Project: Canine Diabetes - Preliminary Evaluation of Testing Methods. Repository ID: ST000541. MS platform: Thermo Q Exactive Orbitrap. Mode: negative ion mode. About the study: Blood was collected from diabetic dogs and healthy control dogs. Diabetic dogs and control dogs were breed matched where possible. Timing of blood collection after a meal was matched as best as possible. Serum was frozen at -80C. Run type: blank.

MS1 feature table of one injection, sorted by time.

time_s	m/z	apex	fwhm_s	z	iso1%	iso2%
941	173.0577	4.2e4	1	-	-	-
941	115.0514	4.1e4	4	-	-	-
941	96.0087	3.9e4	2	-	-	-
941	84.0198	3.5e4	5	-	-	-
941	209.0677	3.1e4	3	-	-	-
941	128.0354	3.1e4	1	-	-	-
941	101.0355	2.6e4	2	-	-	-
941	75.0082	2.6e4	1	-	-	-
941	159.0417	2.6e4	4	-	-	-
941	96.0200	2.6e4	3	-	-	-
941	187.0817	2.3e4	2	-	-	-
941	221.8492	2.2e4	2	-	-	-
941	130.9362	2.2e4	7	-	-	-
941	153.0306	2.3e4	2	-	-	-
941	230.0682	2.1e4	2	-	-	-
941	132.9002	1.1e5	192	-	-	-
941	254.8518	3.3e4	12	-	-	-
941	204.9347	2.3e4	2	-	-	-
942	116.9619	1.3e5	5	-	-	-
942	142.0158	3.9e4	1	-	-	-
942	151.0127	3.0e4	2	-	-	-
942	122.0553	2.2e4	3	-	-	-
942	121.0598	5.4e4	9	-	-	-
942	129.0203	4.0e4	1	-	-	-
942	114.0099	3.9e4	1	-	-	-
942	189.0416	3.9e4	4	-	-	-
942	825.5481	3.8e4	23	-	-	-
942	140.0255	3.5e4	1	-	-	-
942	243.0997	3.3e4	4	-	-	-
942	172.0515	2.9e4	2	-	-	-
942	209.0579	2.5e4	2	-	-	-
942	226.0734	2.3e4	2	-	-	-
942	175.0984	2.1e4	2	-	-	-
942	122.0722	2.1e4	1	-	-	-
942	801.5484	2.1e4	5	-	-	-
943	117.0605	2.6e4	1	-	-	-
943	840.5795	2.2e4	3	-	-	-
944	175.0261	2.5e4	11	-	-	-
944	134.0597	4.1e4	9	-	-	-
944	227.1049	3.5e4	1	-	-	-
944	232.0839	2.9e4	3	-	-	-
944	149.0548	2.3e4	3	-	-	-
945	138.0309	2.8e4	2	-	-	-
945	167.0573	5.2e4	5	-	-	-
945	178.0733	4.8e4	5	-	-	-
945	94.0406	4.7e4	4	-	-	-
945	141.0305	4.6e4	4	-	-	-
945	93.0201	4.5e4	1	-	-	-
945	84.0198	4.3e4	3	-	-	-
945	123.0315	4.2e4	6	-	-	-
945	181.0731	4.0e4	1	-	-	-
945	209.0679	3.7e4	1	-	-	-
945	112.0154	3.2e4	3	-	-	-
945	96.0201	3.2e4	3	-	-	-
945	87.0196	3.1e4	1	-	-	-
945	215.0686	2.8e4	2	-	-	-
945	159.0418	2.6e4	3	-	-	-
945	75.0082	2.1e4	2	-	-	-
945	187.0979	2.7e4	5	-	-	-
945	145.0154	2.6e4	2	-	-	-
945	284.8411	2.2e4	5	-	-	-
946	179.0574	1.5e5	1	-	-	-
946	166.0620	1.3e5	5	-	-	-
946	154.0621	1.1e5	1	-	-	-
946	148.0628	9.1e4	2	-	-	-
946	216.0889	8.9e4	5	-	-	-
946	193.0729	8.8e4	4	-	-	-
946	149.0831	8.3e4	2	-	-	-
946	205.0730	7.8e4	1	-	-	-
946	126.0671	7.6e4	1	-	-	-
946	151.0623	7.4e4	17	-	-	-
946	168.0777	7.3e4	4	-	-	-
946	155.0461	7.3e4	4	-	-	-
946	191.0937	6.2e4	8	-	-	-
946	176.0578	6.1e4	8	-	-	-
946	228.0891	5.4e4	4	-	-	-
946	168.0415	5.2e4	4	-	-	-
946	187.0736	5.2e4	4	-	-	-
946	192.0889	5.0e4	1	-	-	-
946	180.0777	4.7e4	4	-	-	-
946	170.0568	4.7e4	2	-	-	-
946	217.0839	4.7e4	2	-	-	-
946	188.0941	4.7e4	4	-	-	-
946	162.0783	4.5e4	17	-	-	-
946	139.0511	4.3e4	2	-	-	-
946	218.0683	4.3e4	2	-	-	-
946	151.0511	4.2e4	2	-	-	-
946	134.0472	4.1e4	2	-	-	-
946	162.0309	3.7e4	5	-	-	-
946	207.0886	3.7e4	4	-	-	-
946	153.0306	3.6e4	2	-	-	-
946	206.0683	3.6e4	3	-	-	-
946	220.0838	3.6e4	3	-	-	-
946	180.0413	3.5e4	2	-	-	-
946	157.0615	3.4e4	3	-	-	-
946	128.0356	3.2e4	2	-	-	-
946	116.0351	2.8e4	1	-	-	-
946	83.9300	2.7e4	5	-	-	-
946	176.0828	2.5e4	4	-	-	-
946	212.0577	2.4e4	4	-	-	-
946	129.0307	2.3e4	2	-	-	-
946	870.5508	2.5e4	5	-	-	-
946	109.0041	4.5e4	3	-	-	-
946	229.0842	3.3e4	7	-	-	-
946	375.1321	2.2e4	2	-	-	-
947	168.0313	3.4e4	2	-	-	-
947	140.0254	3.3e4	4	-	-	-
947	158.0723	3.8e4	5	-	-	-
948	149.0547	2.6e4	2	-	-	-
948	108.0566	1.2e5	2	-	-	-
948	114.0196	3.8e4	5	-	-	-
948	112.0404	3.5e4	2	-	-	-
948	119.9241	2.8e4	8	-	-	-
948	230.1046	2.4e4	2	-	-	-
949	132.0319	4.9e4	3	-	-	-
949	174.0671	3.9e4	4	-	-	-
949	142.0159	3.8e4	2	-	-	-
949	124.0152	2.9e4	1	-	-	-
949	186.0424	3.1e4	3	-	-	-
949	252.1002	2.9e4	4	-	-	-
949	116.7960	2.3e4	1	-	-	-
949	293.1765	2.2e4	4	-	-	-
949	219.8536	3.6e4	29	-	-	-
950	900.5849	2.3e4	2	-	-	-
950	176.8432	2.8e4	4	-	-	-
950	137.8917	6.5e4	180	-	-	-
950	191.9506	2.2e4	3	-	-	-
950	102.0096	2.8e4	1	-	-	-
950	157.0615	2.4e4	1	-	-	-
950	924.5073	2.9e4	6	-	-	-
950	105.0330	2.7e4	1	-	-	-
950	316.7792	2.1e4	2	-	-	-
951	144.0442	4.7e4	4	-	-	-
951	128.0254	4.4e4	4	-	-	-
951	189.0417	4.3e4	4	-	-	-
951	81.0453	4.3e4	1	-	-	-
951	243.0998	4.3e4	4	-	-	-
951	117.0457	3.8e4	2	-	-	-
951	252.1001	3.8e4	1	-	-	-
951	201.0891	3.6e4	3	-	-	-
951	120.0441	3.2e4	1	-	-	-
951	83.9300	2.2e4	2	-	-	-
951	820.5624	2.1e4	4	-	-	-
951	151.0127	3.0e4	1	-	-	-
951	145.0400	2.8e4	3	-	-	-
951	140.9397	2.2e4	7	-	-	-
951	180.8996	2.6e4	4	-	-	-
951	215.8567	2.2e4	2	-	-	-
952	223.0736	5.5e4	6	-	-	-
952	119.0487	4.4e4	20	-	-	-
952	224.0941	2.1e4	4	-	-	-
952	179.0938	2.5e4	2	-	-	-
952	112.0517	1.4e5	1	-	-	-
952	108.0565	1.2e5	3	-	-	-
952	111.0198	1.1e5	46	-	-	-
952	193.0727	9.3e4	1	-	-	-
952	126.0670	7.9e4	1	-	-	-
952	137.0354	7.0e4	3	-	-	-
952	168.0777	6.5e4	2	-	-	-
952	201.0780	6.0e4	2	-	-	-
952	182.0565	5.5e4	2	-	-	-
952	139.0512	5.4e4	2	-	-	-
952	167.0573	4.9e4	2	-	-	-
952	125.0549	4.7e4	3	-	-	-
952	217.0839	4.4e4	1	-	-	-
952	149.0832	4.3e4	2	-	-	-
952	232.0834	4.3e4	2	-	-	-
952	164.0827	4.2e4	7	-	-	-
952	230.1045	4.2e4	3	-	-	-
952	178.0732	4.1e4	3	-	-	-
952	194.0568	4.0e4	1	-	-	-
952	170.0562	4.0e4	2	-	-	-
952	110.0250	4.0e4	2	-	-	-
952	168.0414	3.9e4	1	-	-	-
952	203.0573	3.9e4	3	-	-	-
952	111.0393	3.9e4	13	-	-	-
952	141.0304	3.8e4	2	-	-	-
952	203.0939	3.7e4	3	-	-	-
952	180.0776	3.7e4	3	-	-	-
952	255.0997	3.6e4	2	-	-	-
952	143.0458	3.6e4	4	-	-	-
952	192.0890	3.5e4	1	-	-	-
952	142.0158	3.4e4	3	-	-	-
952	149.0548	3.4e4	3	-	-	-
952	199.0627	3.2e4	10	-	-	-
952	181.0731	3.1e4	2	-	-	-
952	152.0830	3.1e4	1	-	-	-
952	139.0625	3.0e4	1	-	-	-
952	128.0354	2.9e4	2	-	-	-
952	111.0564	2.8e4	2	-	-	-
952	239.1050	2.8e4	1	-	-	-
952	86.0243	2.7e4	5	-	-	-
952	159.0416	2.6e4	2	-	-	-
952	227.0686	2.5e4	2	-	-	-
952	244.0838	2.3e4	2	-	-	-
952	231.0995	2.3e4	2	-	-	-
952	240.0888	2.2e4	2	-	-	-
952	116.0352	2.2e4	1	-	-	-
952	162.0423	2.1e4	1	-	-	-
952	126.0196	2.1e4	1	-	-	-
